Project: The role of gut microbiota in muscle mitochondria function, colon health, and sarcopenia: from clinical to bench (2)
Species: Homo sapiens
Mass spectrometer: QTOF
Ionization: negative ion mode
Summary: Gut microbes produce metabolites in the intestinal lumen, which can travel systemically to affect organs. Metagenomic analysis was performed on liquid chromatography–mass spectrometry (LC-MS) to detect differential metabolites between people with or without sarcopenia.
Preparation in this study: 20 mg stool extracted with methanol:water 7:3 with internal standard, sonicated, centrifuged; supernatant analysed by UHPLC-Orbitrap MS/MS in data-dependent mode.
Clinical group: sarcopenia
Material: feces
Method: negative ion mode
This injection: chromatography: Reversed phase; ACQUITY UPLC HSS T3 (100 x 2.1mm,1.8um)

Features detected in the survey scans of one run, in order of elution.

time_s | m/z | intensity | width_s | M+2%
154 | 307.895 | 3.8e2 | 3 | -
154 | 129.056 | 9.6e2 | 11 | -
154 | 174.020 | 6.3e2 | 16 | -
154 | 387.914 | 5.5e2 | 2 | -
154 | 301.165 | 3.3e2 | 2 | -
155 | 349.941 | 6.4e2 | 2 | -
155 | 261.053 | 6.2e2 | 3 | -
155 | 270.062 | 4.9e2 | 2 | -
155 | 264.088 | 4.2e2 | 2 | -
156 | 324.022 | 6.5e2 | 3 | -
156 | 189.076 | 6.3e2 | 3 | -
156 | 955.969 | 3.2e2 | 10 | -
156 | 167.909 | 3.1e2 | 6 | -
157 | 217.861 | 4.1e2 | 9 | -
157 | 189.858 | 3.4e2 | 3 | -
157 | 194.956 | 3.0e2 | 7 | -
157 | 210.900 | 4.2e2 | 43 | -
157 | 124.891 | 3.3e2 | 4 | -
158 | 243.171 | 4.2e2 | 2 | -
158 | 214.879 | 3.3e2 | 10 | -
159 | 186.883 | 3.7e2 | 10 | -
159 | 185.875 | 3.5e2 | 11 | -
159 | 255.936 | 3.4e2 | 6 | -
159 | 268.953 | 2.3e2 | 4 | -
160 | 184.884 | 5.0e2 | 40 | -
160 | 254.949 | 3.6e2 | 17 | -
160 | 109.030 | 7.9e2 | 4 | -
160 | 189.858 | 3.9e2 | 23 | -
161 | 157.863 | 2.9e2 | 8 | -
161 | 119.037 | 2.8e2 | 4 | -
161 | 319.925 | 3.3e2 | 2 | -
162 | 103.040 | 1.0e3 | 2 | -
162 | 293.150 | 3.7e2 | 2 | -
163 | 97.960 | 3.7e2 | 29 | -
163 | 1036.993 | 2.5e2 | 4 | -
163 | 145.051 | 3.9e2 | 2 | -
163 | 181.839 | 3.8e2 | 11 | -
163 | 199.769 | 2.9e2 | 4 | -
164 | 514.892 | 2.5e2 | 5 | -
164 | 187.861 | 6.5e2 | 61 | -
165 | 393.892 | 3.5e2 | 10 | -
165 | 145.862 | 3.3e2 | 10 | -
165 | 196.061 | 5.0e2 | 2 | -
166 | 123.045 | 6.3e2 | 3 | -
166 | 94.030 | 5.0e2 | 2 | -
166 | 349.940 | 4.4e2 | 2 | -
166 | 245.894 | 4.1e2 | 6 | -
166 | 101.025 | 4.1e2 | 6 | -
166 | 190.051 | 4.8e2 | 4 | -
167 | 301.000 | 9.0e2 | 3 | -
167 | 263.053 | 5.2e2 | 3 | -
167 | 203.832 | 2.9e2 | 3 | -
167 | 983.991 | 2.6e2 | 11 | -
167 | 203.032 | 8.8e2 | 3 | -
167 | 239.009 | 6.9e2 | 3 | -
167 | 266.027 | 6.5e2 | 3 | -
167 | 365.936 | 6.5e2 | 3 | -
167 | 385.090 | 6.3e2 | 2 | -
167 | 368.910 | 5.2e2 | 2 | -
167 | 241.108 | 4.5e2 | 2 | -
167 | 122.037 | 3.6e2 | 2 | -
167 | 279.019 | 3.6e2 | 2 | -
167 | 185.082 | 3.3e2 | 13 | -
167 | 305.915 | 3.3e2 | 2 | -
168 | 281.993 | 5.5e2 | 2 | -
168 | 367.933 | 5.0e2 | 2 | -
168 | 361.092 | 4.3e2 | 2 | -
168 | 119.050 | 3.7e2 | 2 | -
168 | 372.014 | 3.5e2 | 2 | -
168 | 401.903 | 3.5e2 | 2 | -
169 | 199.097 | 4.2e2 | 4 | -
170 | 145.051 | 5.1e2 | 2 | -
170 | 194.956 | 3.2e2 | 3 | -
170 | 165.020 | 6.9e2 | 8 | -
170 | 486.256 | 4.1e2 | 3 | -
171 | 211.027 | 5.5e2 | 5 | -
171 | 253.108 | 5.3e2 | 3 | -
171 | 293.150 | 3.8e2 | 2 | -
171 | 214.880 | 3.8e2 | 7 | -
171 | 160.040 | 2.9e2 | 6 | -
171 | 369.028 | 4.6e2 | 9 | -
172 | 243.172 | 5.7e2 | 8 | -
172 | 186.883 | 3.7e2 | 12 | -
173 | 261.007 | 8.8e2 | 4 | -
173 | 217.856 | 4.0e2 | 5 | -
173 | 179.841 | 8.9e2 | 132 | -
173 | 259.118 | 6.0e2 | 4 | -
173 | 243.917 | 3.1e2 | 6 | -
174 | 227.903 | 2.6e2 | 6 | -
174 | 198.907 | 5.6e2 | 44 | -
174 | 185.875 | 4.6e2 | 14 | -
175 | 145.862 | 3.8e2 | 16 | -
176 | 254.949 | 3.4e2 | 11 | -
176 | 187.098 | 5.4e2 | 45 | -
177 | 223.847 | 8.4e2 | 26 | -
177 | 115.041 | 3.0e2 | 4 | -
177 | 201.025 | 2.7e2 | 5 | -
177 | 180.831 | 2.6e2 | 5 | -
178 | 211.061 | 6.8e2 | 3 | -
178 | 151.040 | 3.7e2 | 6 | -
